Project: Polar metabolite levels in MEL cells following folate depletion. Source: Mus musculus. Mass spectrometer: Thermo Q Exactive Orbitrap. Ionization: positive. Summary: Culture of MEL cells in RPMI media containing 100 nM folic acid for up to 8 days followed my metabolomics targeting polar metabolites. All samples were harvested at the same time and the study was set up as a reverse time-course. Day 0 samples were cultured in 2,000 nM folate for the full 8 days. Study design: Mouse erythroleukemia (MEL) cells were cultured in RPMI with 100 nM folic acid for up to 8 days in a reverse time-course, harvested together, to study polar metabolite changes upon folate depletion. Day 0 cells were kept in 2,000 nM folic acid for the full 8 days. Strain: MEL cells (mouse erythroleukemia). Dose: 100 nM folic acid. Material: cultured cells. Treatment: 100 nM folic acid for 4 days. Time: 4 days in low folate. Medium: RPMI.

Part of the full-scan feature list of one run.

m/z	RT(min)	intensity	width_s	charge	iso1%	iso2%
545.128	9.75	1.0e5	11	-	-	-
523.146	9.77	7.2e5	9	1	12	-
130.055	9.77	5.3e5	9	-	-	-
238.045	9.77	4.8e5	9	-	-	-
299.100	9.77	3.3e5	12	-	-	-
362.039	9.77	3.3e5	7	-	-	-
494.160	9.77	2.5e5	7	-	-	-
519.178	9.77	1.8e5	14	-	-	-
382.087	9.77	1.5e5	7	-	-	-
529.112	9.77	1.5e5	11	-	-	-
300.092	9.77	1.5e5	7	-	-	-
327.008	9.77	1.4e5	5	-	-	-
538.071	9.79	1.1e5	7	-	-	-
420.071	9.79	5.9e4	16	-	-	-
110.057	9.81	4.9e5	14	-	-	-
508.110	9.81	4.9e5	10	1	27	-
431.119	9.81	3.7e5	7	-	-	-
284.032	9.81	1.9e5	7	-	-	-
369.094	9.81	1.7e5	5	-	-	-
367.120	9.83	1.7e5	11	-	-	-
493.091	9.83	1.1e5	11	-	-	-
407.114	9.83	6.6e4	11	-	-	-
148.074	9.85	7.4e5	14	-	-	-
80.973	9.85	3.2e5	14	-	-	-
353.096	9.85	2.8e5	9	-	-	-
297.588	9.85	2.6e5	7	-	-	-
313.143	9.85	2.5e5	7	-	-	-
369.073	9.85	2.3e5	7	-	-	-
279.685	9.85	2.1e5	20	-	-	-
433.331	9.85	1.9e5	7	-	-	-
351.032	9.86	8.6e4	9	-	-	-
502.136	9.86	6.2e4	9	-	-	-
428.108	9.86	6.0e4	9	-	-	-
509.092	9.86	5.9e4	9	-	-	-
103.058	9.88	7.8e5	14	-	-	-
446.068	9.88	7.5e5	16	1	23	-
480.113	9.88	6.5e5	7	1	5	-
317.082	9.88	5.0e5	11	1	8	40
263.049	9.88	3.1e5	9	-	-	-
516.126	9.88	3.0e5	9	-	-	-
421.110	9.88	2.7e5	12	-	-	-
282.221	9.88	2.4e5	9	-	-	-
488.358	9.88	2.3e5	7	-	-	-
531.113	9.88	2.0e5	11	-	-	-
445.072	9.90	9.3e4	18	-	-	-
500.148	9.90	8.1e4	9	1	28	-
318.177	9.90	5.7e4	14	-	-	-
130.055	9.92	6.3e5	11	-	-	-
535.120	9.92	1.8e5	9	-	-	-
156.077	9.96	6.4e5	50	-	-	-
113.107	9.96	5.7e5	119	-	-	-
263.054	9.96	4.8e5	9	-	-	-
395.161	9.96	4.6e5	15	1	31	-
264.047	9.96	4.2e5	15	-	-	-
264.054	9.96	1.9e5	16	-	-	-
345.105	10.00	7.3e5	11	1	6	-
560.078	10.00	4.5e5	11	-	-	-
194.066	10.00	3.8e5	16	-	-	-
162.076	10.00	3.1e5	21	-	-	-
332.069	10.00	2.0e5	7	-	-	-
263.002	10.00	1.9e5	11	-	-	-
374.096	10.00	1.6e5	10	-	-	-
284.032	10.00	1.4e5	9	-	-	-
297.043	10.00	1.4e5	11	-	-	-
470.144	10.00	1.3e5	16	-	-	-
482.058	10.00	1.2e5	7	-	-	-
375.090	10.00	1.1e5	7	-	-	-
541.187	10.00	9.7e4	7	-	-	-
298.039	10.02	5.8e5	25	1	3	-
351.041	10.03	3.8e5	10	1	6	-
116.071	10.03	3.1e5	27	-	-	-
89.107	10.03	2.5e5	18	-	-	-
266.087	10.03	2.2e5	13	-	-	-
271.103	10.03	1.9e5	14	-	-	-
482.198	10.03	1.7e5	11	-	-	-
333.076	10.03	1.1e5	7	-	-	-
404.068	10.03	1.1e5	7	-	-	-
285.119	10.03	1.0e5	18	-	-	-
430.229	10.03	9.7e4	7	-	-	-
405.197	10.03	9.6e4	14	-	-	-
438.379	10.03	9.5e4	41	-	-	-
343.295	10.03	9.1e4	7	-	-	-
319.044	10.03	8.6e4	9	-	-	-
371.326	10.03	8.4e4	7	-	-	-
398.051	10.03	8.3e4	7	-	-	-
344.227	10.03	8.0e4	9	-	-	-
340.027	10.05	3.5e5	37	-	-	-
441.137	10.05	1.1e5	14	-	-	-
814.054	10.07	6.6e5	11	-	-	-
165.088	10.07	5.6e5	23	-	-	-
74.024	10.07	4.4e5	11	-	-	-
263.095	10.07	2.9e5	10	1	7	-
309.128	10.07	2.9e5	10	-	-	-
114.091	10.07	2.5e5	73	-	-	-
219.097	10.07	2.2e5	7	-	-	-
611.101	10.07	2.1e5	11	-	-	-
266.115	10.07	1.4e5	14	-	-	-
286.113	10.07	1.4e5	8	-	-	-
214.986	10.07	1.3e5	21	-	-	-
280.187	10.07	1.3e5	11	-	-	-
302.084	10.07	1.1e5	11	-	-	-
464.120	10.07	1.0e5	9	-	-	-
274.068	10.07	1.0e5	7	-	-	-
263.087	10.07	1.0e5	5	-	-	-
383.039	10.07	9.7e4	11	-	-	-
292.141	10.07	9.1e4	9	-	-	-
292.048	10.07	8.1e4	11	-	-	-
278.087	10.07	8.0e4	18	-	-	-
378.150	10.07	7.8e4	7	-	-	-
386.192	10.07	7.6e4	11	-	-	-
472.000	10.07	7.4e4	7	-	-	-
532.384	10.07	6.8e4	25	-	-	-
492.180	10.07	6.6e4	5	-	-	-
548.171	10.07	6.5e4	11	-	-	-
375.198	10.07	6.3e4	11	-	-	-
354.284	10.07	6.0e4	7	-	-	-
399.346	10.07	6.0e4	11	-	-	-
468.050	10.07	5.9e4	7	3	131	-
479.131	10.07	5.9e4	5	-	-	-
291.068	10.07	5.8e4	14	-	-	-
432.237	10.07	5.8e4	7	-	-	-
476.161	10.09	2.5e5	9	-	-	-
335.063	10.09	6.1e4	9	-	-	-
199.021	10.11	3.3e5	14	-	-	-
302.063	10.11	2.1e5	17	1	32	-
72.081	10.11	1.8e5	25	-	-	-
178.043	10.11	1.2e5	11	-	-	-
252.144	10.11	1.0e5	37	-	-	-
420.332	10.11	9.7e4	178	-	-	-
358.201	10.11	7.9e4	7	-	-	-
328.125	10.11	7.2e4	11	-	-	-
300.645	10.11	7.2e4	7	-	-	-
253.008	10.11	7.0e4	7	-	-	-
282.221	10.11	5.8e4	7	-	-	-
280.118	10.11	5.8e4	14	-	-	-
473.189	10.11	5.7e4	11	-	-	-
450.018	10.13	5.1e5	11	1	10	-
136.062	10.15	4.8e5	41	-	-	-
249.063	10.15	4.0e5	14	-	-	-
88.076	10.15	3.6e5	124	-	-	-
234.108	10.15	3.6e5	21	-	-	-
238.092	10.15	1.6e5	11	-	-	-
544.118	10.15	1.3e5	7	-	-	-
491.032	10.15	1.2e5	15	1	18	-
281.062	10.15	1.2e5	14	-	-	-
468.016	10.15	1.1e5	13	1	13	-
506.013	10.15	8.6e4	7	-	-	-
192.024	10.15	8.1e4	11	-	-	-
460.269	10.15	7.9e4	110	-	-	-
311.116	10.15	7.7e4	14	-	-	-
358.980	10.15	7.4e4	7	-	-	-
256.175	10.15	7.2e4	11	-	-	-
348.024	10.15	6.8e4	11	-	-	-
486.122	10.15	6.1e4	9	-	-	-
345.140	10.15	5.6e4	9	-	-	-
352.321	10.15	5.5e4	7	-	-	-
519.179	10.15	5.5e4	21	1	29	-
361.051	10.19	7.5e5	11	1	12	-
174.040	10.19	3.1e5	53	-	-	-
250.092	10.19	2.9e5	15	-	-	-
132.066	10.19	2.6e5	50	-	-	-
284.053	10.19	2.3e5	13	-	-	-
814.238	10.19	1.9e5	23	-	-	-
132.102	10.19	1.7e5	176	-	-	-
127.061	10.19	1.6e5	11	-	-	-
450.005	10.19	1.4e5	15	1	47	11
256.013	10.19	1.4e5	21	-	-	-
131.118	10.19	1.3e5	32	-	-	-
120.065	10.19	1.2e5	37	-	-	-
353.120	10.19	1.2e5	125	-	-	-
417.047	10.19	1.1e5	11	-	-	-
326.070	10.19	1.1e5	16	-	-	-
291.130	10.19	1.1e5	8	-	-	-
186.197	10.19	9.7e4	14	-	-	-
306.075	10.19	9.5e4	7	-	-	-
511.096	10.19	9.2e4	9	-	-	-
300.201	10.19	8.8e4	189	-	-	-
290.123	10.19	8.7e4	11	-	-	-
444.308	10.19	7.9e4	16	-	-	-
378.071	10.19	7.4e4	9	-	-	-
340.054	10.19	6.6e4	9	-	-	-
276.167	10.19	6.5e4	7	-	-	-
311.185	10.19	6.2e4	7	-	-	-
275.052	10.19	6.2e4	7	-	-	-
288.253	10.19	6.1e4	9	-	-	-
322.043	10.19	6.1e4	7	-	-	-
281.175	10.19	5.4e4	7	-	-	-
310.113	10.22	5.5e5	21	-	-	-
337.040	10.22	2.0e5	13	-	-	-
97.029	10.22	1.7e5	14	-	-	-
221.003	10.22	1.4e5	21	-	-	-
239.148	10.22	1.3e5	247	-	-	-
148.013	10.22	1.2e5	11	-	-	-
300.084	10.22	1.1e5	9	-	-	-
377.026	10.22	7.4e4	11	-	-	-
286.103	10.22	7.2e4	31	-	-	-
431.072	10.22	7.2e4	11	-	-	-
498.124	10.22	6.4e4	7	-	-	-
312.059	10.22	5.4e4	9	-	-	-
462.112	10.24	1.1e5	10	-	-	-
755.141	10.26	4.1e5	16	-	-	-
190.107	10.26	3.6e5	210	-	-	-
240.108	10.26	3.1e5	16	-	-	-
325.043	10.26	2.1e5	13	-	-	-
184.008	10.26	2.0e5	11	-	-	-
428.179	10.26	1.7e5	15	1	10	-
760.583	10.26	1.6e5	32	1	55	-
181.083	10.26	1.5e5	21	-	-	-
653.145	10.26	1.3e5	9	-	-	-
791.154	10.26	1.3e5	11	-	-	-
322.017	10.26	8.2e4	9	-	-	-
339.048	10.26	7.1e4	14	-	-	-
240.142	10.26	7.1e4	9	-	-	-
255.046	10.26	6.9e4	9	-	-	-
400.255	10.26	6.6e4	14	-	-	-
456.201	10.26	6.5e4	14	-	-	-
259.238	10.26	6.4e4	14	-	-	-
386.192	10.26	6.3e4	9	-	-	-
482.405	10.26	6.0e4	149	-	-	-
331.002	10.26	5.3e4	7	-	-	-
296.064	10.28	6.0e5	13	1	9	-
405.009	10.28	5.6e5	14	1	10	3
166.071	10.30	6.5e5	18	-	-	-
205.082	10.30	4.5e5	16	-	-	-
168.065	10.30	2.7e5	14	-	-	-
112.050	10.30	1.8e5	18	-	-	-
572.067	10.30	1.8e5	14	-	-	-
164.055	10.30	1.6e5	14	-	-	-
184.141	10.30	1.4e5	14	-	-	-
282.118	10.30	1.2e5	24	-	-	-
332.156	10.30	1.2e5	15	-	-	-
158.118	10.30	7.4e4	48	-	-	-
422.036	10.34	5.6e5	14	1	14	-
144.066	10.34	3.3e5	18	-	-	-
274.092	10.34	2.9e5	11	-	-	-
399.250	10.34	2.7e5	178	-	-	-
256.094	10.34	2.4e5	26	-	-	-
652.052	10.34	2.2e5	18	-	-	-
292.102	10.34	2.2e5	14	1	5	-
646.042	10.34	1.6e5	16	-	-	-
126.055	10.34	1.3e5	11	-	-	-
637.136	10.34	1.3e5	11	-	-	-
222.097	10.34	1.0e5	41	-	-	-
546.203	10.34	6.4e4	14	-	-	-
400.305	10.34	5.6e4	7	-	-	-
280.162	10.34	5.4e4	7	-	-	-
342.139	10.36	5.3e4	14	-	-	-
343.123	10.38	6.1e5	23	1	14	-
171.149	10.38	4.8e5	637	-	-	-
171.005	10.38	4.7e5	14	-	-	-
325.112	10.38	3.9e5	21	1	19	-
188.032	10.38	1.5e5	11	-	-	-
163.060	10.38	1.4e5	25	-	-	-
182.165	10.38	1.2e5	57	-	-	-
192.987	10.38	1.2e5	9	-	-	-
428.275	10.38	1.0e5	107	-	-	-
180.087	10.38	9.5e4	53	-	-	-
330.263	10.38	9.2e4	49	-	-	-
349.074	10.38	9.0e4	24	-	-	-
786.599	10.38	7.1e4	23	-	-	-
176.103	10.38	6.6e4	21	-	-	-
128.071	10.38	6.6e4	39	-	-	-
376.053	10.38	6.1e4	9	-	-	-
432.387	10.38	6.0e4	7	-	-	-
367.109	10.38	5.7e4	16	-	-	-
191.066	10.42	5.4e5	16	-	-	-
282.035	10.42	3.1e5	10	-	-	-
868.136	10.42	2.8e5	14	-	-	-
200.164	10.42	1.7e5	255	-	-	-
814.054	10.42	1.5e5	11	-	-	-
173.021	10.42	1.1e5	9	-	-	-
186.196	10.42	1.0e5	41	-	-	-
242.042	10.42	1.0e5	11	-	-	-
214.969	10.42	6.9e4	9	-	-	-
298.008	10.42	6.8e4	7	-	-	-
314.084	10.42	6.0e4	7	-	-	-
228.123	10.42	5.6e4	18	-	-	-
232.094	10.42	5.6e4	18	-	-	-
400.243	10.42	5.6e4	7	-	-	-
276.119	10.45	5.2e5	16	1	9	-
262.103	10.45	5.2e5	26	1	18	-
381.079	10.45	2.0e5	17	1	14	-
204.098	10.45	9.6e4	28	-	-	-
950.617	10.45	9.3e4	16	-	-	-
304.017	10.45	5.4e4	7	-	-	-
401.061	10.47	6.0e4	11	-	-	-
493.108	10.49	9.0e4	10	-	-	-
70.065	10.49	8.9e4	18	-	-	-
415.042	10.49	7.2e4	62	-	-	-
246.133	10.49	7.2e4	51	-	-	-
526.431	10.49	5.9e4	51	1	16	-
387.094	10.51	1.2e5	13	-	-	-
330.073	10.53	6.4e5	17	-	-	-
137.046	10.53	3.4e5	14	-	-	-
492.008	10.53	2.9e5	14	1	14	-
258.662	10.53	2.3e5	20	2	26	-
297.084	10.53	1.8e5	13	-	-	-
307.161	10.53	1.6e5	15	-	-	-
204.134	10.53	1.6e5	12	-	-	-
347.167	10.53	1.4e5	13	-	-	-
234.077	10.53	1.1e5	28	-	-	-
263.013	10.53	1.1e5	9	-	-	-
262.151	10.53	9.9e4	9	-	-	-
513.977	10.53	9.8e4	14	1	14	-
234.145	10.53	9.4e4	9	-	-	-
148.097	10.53	8.0e4	231	-	-	-
227.175	10.53	6.5e4	35	-	-	-
371.036	10.55	2.5e5	10	-	-	-
346.047	10.55	1.3e5	15	-	-	-
475.214	10.55	7.1e4	9	-	-	-
442.185	10.55	6.0e4	14	-	-	-
241.031	10.57	6.9e5	14	-	-	-
249.045	10.57	6.3e5	14	-	-	-
192.050	10.57	3.1e5	50	-	-	-
130.159	10.57	3.1e5	239	-	-	-
172.116	10.57	2.4e5	246	-	-	-
235.092	10.57	2.3e5	23	-	-	-
231.026	10.57	1.2e5	16	-	-	-
245.038	10.57	1.2e5	14	-	-	-
236.998	10.57	1.1e5	14	-	-	-
174.998	10.57	8.1e4	12	-	-	-
129.139	10.57	8.0e4	16	-	-	-
87.092	10.57	7.3e4	32	-	-	-
238.092	10.57	6.2e4	30	-	-	-
228.071	10.57	5.9e4	12	-	-	-
350.058	10.59	2.1e5	12	1	18	16
275.171	10.59	6.8e4	12	-	-	-
451.007	10.59	5.4e4	12	-	-	-
232.140	10.61	3.3e5	12	-	-	-
187.071	10.61	2.5e5	14	-	-	-
210.061	10.61	2.3e5	30	-	-	-
255.009	10.61	2.1e5	14	-	-	-
208.044	10.61	1.6e5	12	-	-	-
142.026	10.61	1.3e5	14	-	-	-
298.079	10.61	1.2e5	14	-	-	-
708.511	10.61	1.1e5	60	-	-	-
156.987	10.61	8.8e4	12	-	-	-
271.027	10.61	8.4e4	8	-	-	-
256.175	10.61	7.6e4	226	-	-	-
331.076	10.61	7.5e4	14	-	-	-
247.166	10.61	7.2e4	32	-	-	-
233.027	10.61	6.7e4	18	-	-	-
232.043	10.61	6.1e4	14	-	-	-
304.161	10.61	6.1e4	10	-	-	-
214.032	10.61	6.0e4	9	-	-	-
114.055	10.61	5.7e4	14	-	-	-
332.045	10.61	5.4e4	16	-	-	-
410.170	10.61	5.4e4	12	-	-	-
261.155	10.63	1.2e5	9	-	-	-
409.112	10.63	1.1e5	17	1	8	-
289.162	10.63	9.1e4	12	-	-	-
332.076	10.63	7.8e4	17	1	15	-
617.948	10.65	3.1e5	41	-	-	-
186.062	10.65	2.8e5	16	-	-	-
431.384	10.65	1.5e5	168	-	-	-
706.368	10.65	1.4e5	25	-	-	-
253.008	10.65	1.3e5	15	-	-	-
248.053	10.65	9.7e4	18	-	-	-
141.041	10.65	8.2e4	18	-	-	-
442.086	10.65	7.6e4	20	-	-	-
261.144	10.65	7.0e4	9	-	-	-
276.155	10.65	6.6e4	7	-	-	-
461.199	10.65	6.4e4	12	-	-	-
103.956	10.65	6.1e4	37	-	-	-
217.191	10.65	6.1e4	41	-	-	-
663.453	10.65	5.3e4	23	-	-	-
338.076	10.68	4.0e5	12	1	8	-
314.074	10.68	2.6e5	14	1	15	-
213.016	10.68	1.2e5	14	-	-	-
950.331	10.68	6.1e4	9	-	-	-
221.077	10.72	6.4e5	14	1	6	-
270.064	10.72	2.9e5	15	1	10	-
618.198	10.72	2.0e5	16	-	-	-
329.156	10.72	6.2e4	15	-	-	-
319.161	10.72	5.6e4	12	-	-	-
268.103	10.74	1.5e5	20	-	-	-
237.108	10.76	4.7e5	48	1	9	-
278.063	10.76	3.5e5	23	1	8	-
618.073	10.76	3.5e5	18	-	-	-
500.023	10.76	3.1e5	14	1	12	-
145.050	10.76	3.0e5	14	-	-	-
482.997	10.76	1.9e5	13	-	-	-
504.965	10.76	1.5e5	12	1	29	11
196.081	10.76	1.3e5	16	-	-	-
706.512	10.76	9.5e4	16	-	-	-
618.448	10.76	8.7e4	21	-	-	-
298.993	10.76	7.6e4	16	-	-	-
274.071	10.76	7.1e4	16	-	-	-
402.978	10.76	7.1e4	14	-	-	-
212.032	10.76	6.4e4	9	-	-	-
305.001	10.76	6.0e4	16	-	-	-
386.095	10.76	5.4e4	12	-	-	-
283.019	10.80	5.8e5	20	1	7	-
248.087	10.80	2.8e5	14	-	-	-
109.028	10.80	2.8e5	14	-	-	-
142.948	10.80	2.5e5	18	-	-	-
306.095	10.80	2.5e5	17	1	12	-
176.961	10.80	2.2e5	18	-	-	-
253.103	10.80	2.1e5	17	-	-	-
207.005	10.80	1.9e5	14	-	-	-
